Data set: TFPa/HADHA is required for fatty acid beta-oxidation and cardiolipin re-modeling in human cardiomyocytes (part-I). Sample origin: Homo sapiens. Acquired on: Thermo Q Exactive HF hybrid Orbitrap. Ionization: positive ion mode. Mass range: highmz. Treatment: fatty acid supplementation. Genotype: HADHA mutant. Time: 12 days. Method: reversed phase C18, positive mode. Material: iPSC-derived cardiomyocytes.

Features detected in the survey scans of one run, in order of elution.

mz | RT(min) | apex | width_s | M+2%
1953.3899 | 5.01 | 1.8e5 | 4 | -
1585.5948 | 5.01 | 8.0e4 | 5 | -
1979.3619 | 5.01 | 5.8e4 | 5 | -
1476.1100 | 5.02 | 5.3e5 | 7 | -
1430.0222 | 5.02 | 5.0e5 | 4 | -
1503.1243 | 5.02 | 4.8e5 | 3 | -
1583.1190 | 5.02 | 4.5e5 | 3 | -
1440.0974 | 5.02 | 3.9e5 | 3 | -
1615.1415 | 5.02 | 3.2e5 | 5 | -
1929.3726 | 5.02 | 2.9e5 | 5 | -
1496.0660 | 5.02 | 2.7e5 | 4 | -
1918.3636 | 5.02 | 2.4e5 | 6 | -
1943.3670 | 5.02 | 2.2e5 | 3 | -
1943.8932 | 5.02 | 2.0e5 | 5 | -
1955.3728 | 5.02 | 1.9e5 | 4 | -
1904.3674 | 5.02 | 1.8e5 | 3 | -
1918.8527 | 5.02 | 1.6e5 | 2 | -
1646.1988 | 5.02 | 2.0e5 | 4 | -
1695.1368 | 5.02 | 1.8e5 | 2 | -
1448.0707 | 5.03 | 4.2e5 | 5 | -
1510.0727 | 5.03 | 3.4e5 | 6 | -
1652.0848 | 5.03 | 2.1e5 | 3 | 104
1561.5827 | 5.03 | 1.5e5 | 3 | -
1559.5908 | 5.03 | 1.3e5 | 8 | -
1450.1059 | 5.04 | 2.2e5 | 2 | -
1933.3555 | 5.04 | 1.2e5 | 2 | -
1677.1007 | 5.05 | 5.0e5 | 4 | -
1597.0935 | 5.05 | 3.1e5 | 3 | -
1779.1507 | 5.05 | 1.9e5 | 3 | -
1679.1091 | 5.06 | 4.5e5 | 5 | 74
1297.8335 | 5.06 | 3.6e5 | 4 | 34
1920.3700 | 5.06 | 2.4e5 | 5 | -
1281.8012 | 5.06 | 2.2e5 | 5 | -
1439.0206 | 5.06 | 1.9e5 | 3 | -
1604.1873 | 5.06 | 1.7e5 | 5 | -
1628.1779 | 5.06 | 1.2e5 | 3 | -
1959.3522 | 5.06 | 1.1e5 | 3 | -
1912.3490 | 5.06 | 1.1e5 | 5 | -
1574.5895 | 5.06 | 1.0e5 | 8 | -
1931.3638 | 5.07 | 2.2e5 | 7 | -
1943.8593 | 5.07 | 1.7e5 | 4 | -
1562.1247 | 5.08 | 5.4e5 | 3 | 79
1935.8689 | 5.08 | 4.8e5 | 5 | 62
1458.1162 | 5.08 | 4.7e5 | 2 | 53
1926.3483 | 5.08 | 3.2e5 | 4 | -
1925.3722 | 5.08 | 2.8e5 | 3 | -
1585.1534 | 5.08 | 2.8e5 | 3 | -
1933.3772 | 5.08 | 2.7e5 | 2 | -
1955.8727 | 5.08 | 2.7e5 | 4 | 31
1563.5844 | 5.08 | 2.4e5 | 2 | -
1551.5751 | 5.08 | 1.8e5 | 4 | -
1949.3714 | 5.08 | 1.7e5 | 4 | -
1967.8710 | 5.08 | 1.4e5 | 7 | -
1962.3472 | 5.08 | 1.4e5 | 3 | -
1308.8187 | 5.08 | 1.3e5 | 5 | -
1920.8635 | 5.08 | 1.3e5 | 7 | -
1548.6023 | 5.08 | 7.9e4 | 6 | -
1561.0954 | 5.08 | 6.2e5 | 2 | -
1532.3164 | 5.08 | 5.5e5 | 2 | 60
1550.3728 | 5.08 | 5.4e5 | 4 | 54
1935.3699 | 5.08 | 4.3e5 | 3 | 69
1532.3593 | 5.08 | 3.9e5 | 4 | -
1915.8576 | 5.08 | 2.5e5 | 2 | -
1927.8549 | 5.08 | 2.4e5 | 4 | -
1919.3560 | 5.08 | 2.3e5 | 4 | -
1916.3629 | 5.08 | 2.2e5 | 4 | -
1951.8508 | 5.08 | 2.0e5 | 6 | -
1939.3593 | 5.08 | 1.9e5 | 4 | -
1913.3400 | 5.08 | 9.0e4 | 4 | -
1959.3777 | 5.08 | 9.0e4 | 3 | -
1570.6144 | 5.08 | 7.5e4 | 2 | -
1543.5846 | 5.08 | 6.0e4 | 4 | -
1946.8596 | 5.09 | 2.3e5 | 4 | -
1521.1002 | 5.09 | 2.2e5 | 7 | -
1942.3589 | 5.09 | 2.0e5 | 6 | -
1923.8635 | 5.09 | 1.8e5 | 4 | -
1910.8467 | 5.09 | 7.3e4 | 4 | -
1462.0916 | 5.10 | 3.2e5 | 3 | -
1568.2668 | 5.10 | 3.0e5 | 3 | -
1552.6002 | 5.10 | 2.7e5 | 2 | -
1970.8712 | 5.10 | 7.1e4 | 7 | -
1494.0837 | 5.11 | 6.5e5 | 3 | -
1537.0597 | 5.11 | 5.3e5 | 6 | -
1637.0973 | 5.11 | 4.0e5 | 4 | 63
1432.0332 | 5.11 | 3.6e5 | 3 | -
1682.1364 | 5.11 | 2.6e5 | 3 | -
1975.3201 | 5.11 | 2.2e5 | 4 | -
1926.8756 | 5.11 | 2.1e5 | 3 | -
1949.8749 | 5.11 | 1.9e5 | 6 | -
1950.3702 | 5.11 | 1.7e5 | 4 | -
1307.8165 | 5.11 | 1.7e5 | 5 | -
1954.8688 | 5.11 | 1.4e5 | 7 | -
1962.3743 | 5.11 | 1.3e5 | 7 | -
1979.8763 | 5.11 | 1.2e5 | 6 | -
1576.6053 | 5.11 | 6.9e4 | 7 | -
1627.0766 | 5.12 | 3.4e5 | 3 | -
1727.1199 | 5.12 | 1.4e5 | 3 | -
1699.1751 | 5.12 | 1.3e5 | 4 | -
1971.8759 | 5.12 | 9.6e4 | 6 | -
1481.0586 | 5.12 | 8.5e4 | 4 | -
